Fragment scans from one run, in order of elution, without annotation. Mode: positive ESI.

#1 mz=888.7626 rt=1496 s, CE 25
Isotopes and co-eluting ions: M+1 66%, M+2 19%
MAIN PEAKS (> 25 %): [149.131	240.922	654.144	179.177	384.269	154.952	149.906]

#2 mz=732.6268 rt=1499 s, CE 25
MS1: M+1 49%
MAIN PEAKS (> 25 %): [268.140	507.582	414.762	413.693	244.799	415.222	542.452]

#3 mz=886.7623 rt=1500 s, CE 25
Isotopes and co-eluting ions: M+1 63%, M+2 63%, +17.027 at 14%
MAIN PEAKS (> 25 %): [121.028	884.255	213.053	135.117	163.146	885.261	329.103	197.001	121.100	138.119	270.177	109.101	152.167	218.005	618.314	123.115	321.693	788.501]

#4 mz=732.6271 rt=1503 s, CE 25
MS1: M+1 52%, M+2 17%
MAIN PEAKS (> 25 %): [732.625	230.897	308.119	359.660	221.900	356.227	104.867	151.898	613.905]

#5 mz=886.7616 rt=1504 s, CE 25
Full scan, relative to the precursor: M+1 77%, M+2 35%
MAIN PEAKS (> 25 %): [884.256	121.028	213.053	836.399	298.795	122.030	472.707	242.060	179.866	829.274	379.263	250.051]
OTHER PEAKS (≤ 25 %): [338.403	590.566]

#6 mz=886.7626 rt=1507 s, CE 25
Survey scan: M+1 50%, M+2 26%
MAIN PEAKS (> 25 %): [884.253	121.028	213.054	885.250	744.389	698.196	149.131	570.836	498.846	320.913]
OTHER PEAKS (≤ 25 %): [409.456	338.399	140.850	206.999	212.835	313.721	241.300	500.871]

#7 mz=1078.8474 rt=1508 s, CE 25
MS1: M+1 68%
MAIN PEAKS (> 25 %): [409.105	121.027	525.994	915.570	799.741	581.812	258.009	126.853	229.856]

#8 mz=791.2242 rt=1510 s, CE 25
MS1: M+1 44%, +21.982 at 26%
MAIN PEAKS (> 25 %): [791.224	121.028	213.054	789.211]
OTHER PEAKS (≤ 25 %): [697.174	496.694	196.905	121.107	567.744	289.333	242.774	544.622	461.319	543.188	589.395	258.098	211.156]

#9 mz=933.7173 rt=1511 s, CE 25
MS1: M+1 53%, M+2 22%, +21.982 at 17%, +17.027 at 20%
MAIN PEAKS (> 25 %): [291.231	625.479]
OTHER PEAKS (≤ 25 %): [347.259	655.485	331.907	218.791	168.904	464.187	497.764	760.058	324.723	380.218	715.874]

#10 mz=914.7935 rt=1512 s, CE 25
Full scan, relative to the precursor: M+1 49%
MAIN PEAKS (> 25 %): [677.728	832.663	381.656	197.962	133.856	138.055	640.458	171.148	169.185	820.431	406.799	125.954]

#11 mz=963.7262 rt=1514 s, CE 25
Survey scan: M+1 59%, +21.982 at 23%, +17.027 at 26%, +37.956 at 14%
MAIN PEAKS (> 25 %): [291.230	655.490]
OTHER PEAKS (≤ 25 %): [963.723	347.256	365.263	329.244	782.977	369.217	384.939	138.033]

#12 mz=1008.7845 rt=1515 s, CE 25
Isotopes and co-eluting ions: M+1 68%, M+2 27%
MAIN PEAKS (> 25 %): [291.230	541.339	892.761	942.896	158.018	881.381	173.813	111.040	711.434	478.669	324.202	162.061	150.018]

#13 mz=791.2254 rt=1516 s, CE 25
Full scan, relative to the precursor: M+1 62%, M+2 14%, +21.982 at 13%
MAIN PEAKS (> 25 %): [121.028	791.224	213.053]
OTHER PEAKS (≤ 25 %): [789.205	697.179	554.679	547.156	152.193	437.970	184.956	204.134	374.140	122.101]

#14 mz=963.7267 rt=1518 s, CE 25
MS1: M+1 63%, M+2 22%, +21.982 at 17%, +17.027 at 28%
MAIN PEAKS (> 25 %): [291.231	655.489]
OTHER PEAKS (≤ 25 %): [963.722	347.256	329.247	165.126	235.168	673.499	365.267	945.683]

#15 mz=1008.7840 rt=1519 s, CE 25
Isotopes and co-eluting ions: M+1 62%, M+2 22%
MAIN PEAKS (> 25 %): [291.232	655.495	459.477	154.991	865.577	850.620	923.824	324.318	927.008	126.126	431.207	907.859	109.984]

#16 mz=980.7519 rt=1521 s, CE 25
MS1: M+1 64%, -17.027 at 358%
MAIN PEAKS (> 25 %): [893.728	291.235	473.657	575.009	465.465	104.014	283.209	568.184	275.957]

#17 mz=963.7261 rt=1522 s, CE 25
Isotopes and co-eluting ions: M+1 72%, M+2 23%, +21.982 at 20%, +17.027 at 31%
MAIN PEAKS (> 25 %): [291.231	655.490]
OTHER PEAKS (≤ 25 %): [963.725	347.257	165.126	329.247	235.169	365.266]

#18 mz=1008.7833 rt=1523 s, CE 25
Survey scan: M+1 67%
MAIN PEAKS (> 25 %): [291.230	655.490	886.816	379.385	346.880	711.497]
OTHER PEAKS (≤ 25 %): [849.850	207.137	516.087	543.377]

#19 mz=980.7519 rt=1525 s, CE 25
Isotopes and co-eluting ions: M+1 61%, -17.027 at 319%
MAIN PEAKS (> 25 %): [593.654	263.294	950.225	824.889	196.801	195.068	888.293	304.167]

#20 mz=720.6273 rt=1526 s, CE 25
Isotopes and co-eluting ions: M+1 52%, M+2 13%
MAIN PEAKS (> 25 %): [720.625]
OTHER PEAKS (≤ 25 %): [303.807	133.178	553.066	278.126	167.794	383.768	207.122	494.010	539.009	309.356	121.851	283.974	302.056	297.782	484.420]

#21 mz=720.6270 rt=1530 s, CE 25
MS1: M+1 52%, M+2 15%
MAIN PEAKS (> 25 %): [720.626]
OTHER PEAKS (≤ 25 %): [117.141	270.881	205.950	248.820	383.051	444.709]

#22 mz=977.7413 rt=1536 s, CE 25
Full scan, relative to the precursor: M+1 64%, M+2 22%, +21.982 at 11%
MAIN PEAKS (> 25 %): [977.740	291.231	305.246	669.506]
OTHER PEAKS (≤ 25 %): [655.488	347.258	213.055	361.273	235.170	165.126	975.270	868.869	849.161	615.776	522.381	240.006	366.067	262.125]

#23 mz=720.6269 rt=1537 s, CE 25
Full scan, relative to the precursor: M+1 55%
MAIN PEAKS (> 25 %): [504.381	717.103	411.081	302.048	150.163	131.955	105.018	610.467	160.036	353.808	242.820	147.171	502.936]

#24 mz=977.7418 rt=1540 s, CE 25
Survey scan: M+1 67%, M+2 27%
MAIN PEAKS (> 25 %): [291.231	977.741	305.246	669.506]
OTHER PEAKS (≤ 25 %): [655.489	347.257	213.055	361.271	235.166	120.139	290.790	606.684	862.168	342.002	281.323	524.067	334.138	792.892]

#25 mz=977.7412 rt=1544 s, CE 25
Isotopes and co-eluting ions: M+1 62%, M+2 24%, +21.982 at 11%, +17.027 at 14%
MAIN PEAKS (> 25 %): [291.231	305.245	977.739	669.504]
OTHER PEAKS (≤ 25 %): [213.054	655.493	537.618	711.274	446.702	141.034	595.674	315.116	156.811	793.269	170.089	427.932	454.154	483.851]

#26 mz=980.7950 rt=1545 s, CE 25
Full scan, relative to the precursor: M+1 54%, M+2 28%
MAIN PEAKS (> 25 %): [291.231	978.739	305.245	292.234]
OTHER PEAKS (≤ 25 %): [670.509	306.248	935.746	655.494	627.501	347.259	195.089	628.194	289.216	151.809	417.689	116.849	522.630	318.671]

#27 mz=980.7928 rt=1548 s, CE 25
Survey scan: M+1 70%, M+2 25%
MAIN PEAKS (> 25 %): [291.230	305.246	978.736]
OTHER PEAKS (≤ 25 %): [292.234	935.727	306.250	670.505	347.252	800.092	125.948	350.185	754.696	264.329	137.953	288.819	625.640]

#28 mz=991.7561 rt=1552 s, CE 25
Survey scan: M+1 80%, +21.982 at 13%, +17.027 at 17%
MAIN PEAKS (> 25 %): [305.246	991.756	291.232]
OTHER PEAKS (≤ 25 %): [669.504	361.271	719.980	432.496	756.326	567.548	138.944	769.004	701.201	534.652	410.130	254.992	686.425	304.995	138.041]

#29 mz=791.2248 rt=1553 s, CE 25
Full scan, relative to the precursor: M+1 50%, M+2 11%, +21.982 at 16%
MAIN PEAKS (> 25 %): [791.223	121.028	213.054	789.209]
OTHER PEAKS (≤ 25 %): [773.211	427.738	130.923	314.336	105.022	487.252	514.228	357.815	432.759	235.109	114.148	625.667]

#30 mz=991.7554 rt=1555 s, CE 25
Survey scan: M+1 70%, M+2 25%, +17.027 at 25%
MAIN PEAKS (> 25 %): [305.245	991.762	291.231]
OTHER PEAKS (≤ 25 %): [669.506	175.850	369.349	497.298	361.266	922.159	532.090	387.913	326.757	735.976	458.722	184.863	666.385	229.782	188.232]

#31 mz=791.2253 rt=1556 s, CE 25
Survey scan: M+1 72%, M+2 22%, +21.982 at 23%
MAIN PEAKS (> 25 %): [791.221	121.028	213.054	789.210]
OTHER PEAKS (≤ 25 %): [697.175	214.054	278.145	100.072	543.072	222.252	639.942	161.890	330.706	590.021	125.058	662.345]

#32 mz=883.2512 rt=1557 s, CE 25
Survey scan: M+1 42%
MAIN PEAKS (> 25 %): [213.054	883.248	121.028	697.175]
OTHER PEAKS (≤ 25 %): [689.286	628.674	613.746	546.266	485.143	657.243	247.290]

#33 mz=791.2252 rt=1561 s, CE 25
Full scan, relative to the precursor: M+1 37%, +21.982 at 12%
MAIN PEAKS (> 25 %): [121.028	791.225	213.054	789.205]
OTHER PEAKS (≤ 25 %): [697.187	537.977	152.198	270.319	399.352	247.183	618.110	104.960	597.979]

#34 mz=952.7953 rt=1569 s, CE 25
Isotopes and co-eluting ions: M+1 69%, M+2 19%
MAIN PEAKS (> 25 %): [291.231	197.080	627.496	599.498	907.740	630.571	236.296	333.991	176.015	721.081	117.941	497.685	637.829	916.347	203.020]
OTHER PEAKS (≤ 25 %): [412.702]

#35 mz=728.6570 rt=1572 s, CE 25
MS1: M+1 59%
MAIN PEAKS (> 25 %): [728.649	143.017	203.073	683.611	726.588	201.954	657.118	227.757	128.996	498.690	137.958	112.124	134.107	321.690]

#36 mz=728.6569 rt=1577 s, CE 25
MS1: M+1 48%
MAIN PEAKS (> 25 %): [728.655	143.015	726.588	513.352	632.179	682.263	190.145	520.870	529.047	318.188]

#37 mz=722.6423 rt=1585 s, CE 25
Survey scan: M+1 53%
MAIN PEAKS (> 25 %): [163.146	345.255	209.957	566.252	281.279]

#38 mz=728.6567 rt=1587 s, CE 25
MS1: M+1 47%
MAIN PEAKS (> 25 %): [728.664	664.838	143.016	384.805	243.198	186.013	214.218	127.136	648.147]

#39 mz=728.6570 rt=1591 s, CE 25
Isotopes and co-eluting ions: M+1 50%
MAIN PEAKS (> 25 %): [728.659	675.407	535.077	413.309	119.125	456.545	140.008	512.906	639.896	273.263	340.775]

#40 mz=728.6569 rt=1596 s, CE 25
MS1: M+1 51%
MAIN PEAKS (> 25 %): [402.158	469.262	190.220	549.853	236.085	403.899	428.885	185.024]

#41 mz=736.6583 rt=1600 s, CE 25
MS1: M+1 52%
MAIN PEAKS (> 25 %): [736.661	149.095]
OTHER PEAKS (≤ 25 %): [648.444	344.996	214.803	457.986]

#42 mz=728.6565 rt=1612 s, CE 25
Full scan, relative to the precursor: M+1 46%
MAIN PEAKS (> 25 %): [516.514	527.949	553.337	603.223	169.907	114.085	355.018	278.104]

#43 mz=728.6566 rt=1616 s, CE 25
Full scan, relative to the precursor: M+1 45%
MAIN PEAKS (> 25 %): [197.942	587.579	377.792	721.706	117.869	556.323	345.947	678.341	112.006	155.853	421.220	509.543	183.189]

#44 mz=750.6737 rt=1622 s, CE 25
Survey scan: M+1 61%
MAIN PEAKS (> 25 %): [750.668]
OTHER PEAKS (≤ 25 %): [424.165	246.082	222.968	177.942	613.840	270.977	727.334	378.652	172.957	556.478	394.820]

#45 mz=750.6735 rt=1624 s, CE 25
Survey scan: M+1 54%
MAIN PEAKS (> 25 %): [750.678]
OTHER PEAKS (≤ 25 %): [641.061	747.988	522.738	472.123	305.334	115.846	313.181	135.988]

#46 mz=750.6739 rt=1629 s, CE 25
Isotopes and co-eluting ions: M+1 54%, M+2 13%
MAIN PEAKS (> 25 %): [162.829	204.148	255.768	173.094	726.504	169.871]

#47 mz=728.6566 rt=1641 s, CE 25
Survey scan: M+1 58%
MAIN PEAKS (> 25 %): [608.783	693.797	648.566	365.232	384.192	373.218	483.536	201.859	240.992	137.020]

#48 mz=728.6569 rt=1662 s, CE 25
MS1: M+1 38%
MAIN PEAKS (> 25 %): [347.683	269.901	390.376	613.804	682.089	575.839	696.338	136.844]

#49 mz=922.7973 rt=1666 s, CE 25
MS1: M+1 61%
MAIN PEAKS (> 25 %): [294.250	434.200	428.339	330.161	459.982	633.902	305.109	196.077	398.784	186.139	211.774	102.901	636.549]

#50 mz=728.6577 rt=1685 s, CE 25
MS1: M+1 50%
MAIN PEAKS (> 25 %): [185.970	617.716	213.888	281.344	353.396	528.511	173.190	156.847	300.781]

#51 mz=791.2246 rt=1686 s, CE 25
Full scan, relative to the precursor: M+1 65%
MAIN PEAKS (> 25 %): [791.222	121.028	213.053	789.208]
OTHER PEAKS (≤ 25 %): [697.185	197.058	116.083	389.196	671.210	350.352	395.770	107.076	150.829]

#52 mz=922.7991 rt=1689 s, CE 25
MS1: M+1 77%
MAIN PEAKS (> 25 %): [345.241	305.211	153.090	135.117	149.132	109.101	747.993	121.100	191.104	611.624	862.970	171.798	271.793	566.006	784.330	230.120	222.809	209.255]

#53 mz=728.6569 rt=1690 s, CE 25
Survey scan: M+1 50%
MAIN PEAKS (> 25 %): [588.142	678.639	683.606	364.837	509.128	166.195	148.949]

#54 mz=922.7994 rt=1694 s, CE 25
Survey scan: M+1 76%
MAIN PEAKS (> 25 %): [149.131	571.854	604.379	258.729	153.088	299.997	232.227	506.592	145.025	137.043]

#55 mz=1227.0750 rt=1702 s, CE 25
MAIN PEAKS (> 25 %): [135.116	1129.875	109.100	149.132	1106.640	137.132	1107.535	292.730	107.085	631.362	369.681	335.934	139.101	490.334	119.034	239.900	200.888	705.557]

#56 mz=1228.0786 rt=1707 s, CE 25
MAIN PEAKS (> 25 %): [121.100	109.100	1129.893	135.116	149.132	1197.718	373.399	133.101	173.055	189.165	467.977	121.019	957.428	1144.608	396.114]

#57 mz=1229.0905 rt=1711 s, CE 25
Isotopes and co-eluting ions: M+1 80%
MAIN PEAKS (> 25 %): [1129.898	135.116	207.130	149.131	307.003	1163.679	160.965	115.143	1216.913	152.086	224.861]

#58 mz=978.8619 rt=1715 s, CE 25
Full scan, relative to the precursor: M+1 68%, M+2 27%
MAIN PEAKS (> 25 %): [213.053	976.284	256.785	322.841	790.221	886.544	862.770	360.949	149.871	104.921	150.947	112.113]

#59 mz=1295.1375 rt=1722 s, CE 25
MAIN PEAKS (> 25 %): [1106.651	566.657	232.180	1148.503	378.214	204.245	390.693	123.115	1002.773	108.032	174.081	1076.411	799.734	175.005	213.884	776.894	190.773]

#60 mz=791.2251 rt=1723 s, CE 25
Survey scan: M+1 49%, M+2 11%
MAIN PEAKS (> 25 %): [791.222	121.028	213.054	789.206]
OTHER PEAKS (≤ 25 %): [697.184	197.059	409.111	671.206	364.354	141.042	438.658	170.880	124.109	348.862	417.186	216.202	119.949	642.724]

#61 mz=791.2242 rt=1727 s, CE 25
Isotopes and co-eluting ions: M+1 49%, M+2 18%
MAIN PEAKS (> 25 %): [791.223	121.028	213.054	789.209]
OTHER PEAKS (≤ 25 %): [697.187	773.216	197.060	214.058	779.715	147.053	248.926	235.892	287.943	508.172]

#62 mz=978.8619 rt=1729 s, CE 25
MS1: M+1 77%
MAIN PEAKS (> 25 %): [213.054	153.090	109.101	976.275	401.304	151.073	574.097	361.273	446.861	170.163	793.011	194.972	190.101	336.950	360.229	307.327]

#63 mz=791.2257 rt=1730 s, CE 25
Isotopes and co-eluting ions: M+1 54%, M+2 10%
MAIN PEAKS (> 25 %): [791.222	121.028	213.054	789.206]
OTHER PEAKS (≤ 25 %): [697.177	260.100	161.067	116.001	281.021	243.194	561.447	560.129	500.585	391.076	215.110]

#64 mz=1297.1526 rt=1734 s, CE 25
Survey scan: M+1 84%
MAIN PEAKS (> 25 %): [1129.916	109.101	121.100	123.116	107.085	1111.908	360.891	473.926	346.698	786.303	698.904	286.320	195.893	186.057	420.500	328.959	263.868	278.133]

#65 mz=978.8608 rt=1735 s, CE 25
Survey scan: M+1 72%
MAIN PEAKS (> 25 %): [213.052	153.090	401.295	149.131	976.317	928.728	555.010	262.325	455.002	427.056	525.536]

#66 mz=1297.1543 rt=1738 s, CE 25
MAIN PEAKS (> 25 %): [1129.927	801.859	1041.462	1146.606	1103.938	631.089	1106.667	167.988	383.722	283.823	231.914	100.883]

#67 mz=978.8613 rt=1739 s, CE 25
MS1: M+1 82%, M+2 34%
MAIN PEAKS (> 25 %): [213.054	390.744	197.936	630.895	418.346	296.986	575.973	537.931	124.083	730.532	171.877	410.996	587.010	145.102	214.921	108.098	320.815]

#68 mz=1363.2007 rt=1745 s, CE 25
MAIN PEAKS (> 25 %): [1129.942	1106.662	179.053	1214.487	942.742	203.941	1268.763	322.031]

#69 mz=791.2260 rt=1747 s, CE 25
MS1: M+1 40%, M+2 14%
MAIN PEAKS (> 25 %): [791.223	121.028	213.054	789.209]
OTHER PEAKS (≤ 25 %): [697.184	773.219	596.879	786.695	582.858	301.779	504.935	135.071	682.292]

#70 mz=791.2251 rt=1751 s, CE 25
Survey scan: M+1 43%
MAIN PEAKS (> 25 %): [791.224	121.028	213.053	789.212]
OTHER PEAKS (≤ 25 %): [697.181	409.105	197.062	655.820	190.074	302.360	221.078	232.828	405.165]

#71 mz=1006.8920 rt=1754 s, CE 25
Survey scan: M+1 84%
MAIN PEAKS (> 25 %): [987.273	988.263	429.332	875.592	375.981	109.101]
OTHER PEAKS (≤ 25 %): [219.134	367.197	149.131	740.887	106.116	204.973	384.778	855.957	144.190	230.781]

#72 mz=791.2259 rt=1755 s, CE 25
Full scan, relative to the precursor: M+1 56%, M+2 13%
MAIN PEAKS (> 25 %): [791.223	121.028	213.054	789.207]
OTHER PEAKS (≤ 25 %): [697.185	197.060	509.775	203.045	382.020	255.776	264.721	506.524	143.140	144.839	155.092	109.915]

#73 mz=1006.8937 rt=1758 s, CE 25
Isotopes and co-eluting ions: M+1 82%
MAIN PEAKS (> 25 %): [987.264	988.291	747.710	690.737	354.296	644.943]
OTHER PEAKS (≤ 25 %): [649.748	192.176	269.148	793.115	561.266	275.142	356.141	382.931	475.474]

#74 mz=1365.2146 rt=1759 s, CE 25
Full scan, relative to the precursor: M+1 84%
MAIN PEAKS (> 25 %): [1129.900	1106.617	498.468	451.359	777.011	555.639	614.171	368.777	538.224	185.854	416.333	387.269]

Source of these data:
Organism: Hevea brasiliensis
Mass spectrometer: Thermo LTQ XL
Study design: Latex lipidomes of six Hevea species and varieties were compared to find lipid differences that may underlie latex properties. H. brasiliensis was compared with related Hevea species, using three biological replicates per sample.
Method: positive mode, reversed phase C18
Material: latex
Strain: RRIM 600
Sample: chromatography: Reversed phase; CERI L-column3 C18 Metal-Free column (100 x 2mm, 2µm); sample source: Latex
Study: Comprehensive lipidomic analysis of six Hevea species and varieties related to latex biosynthesis
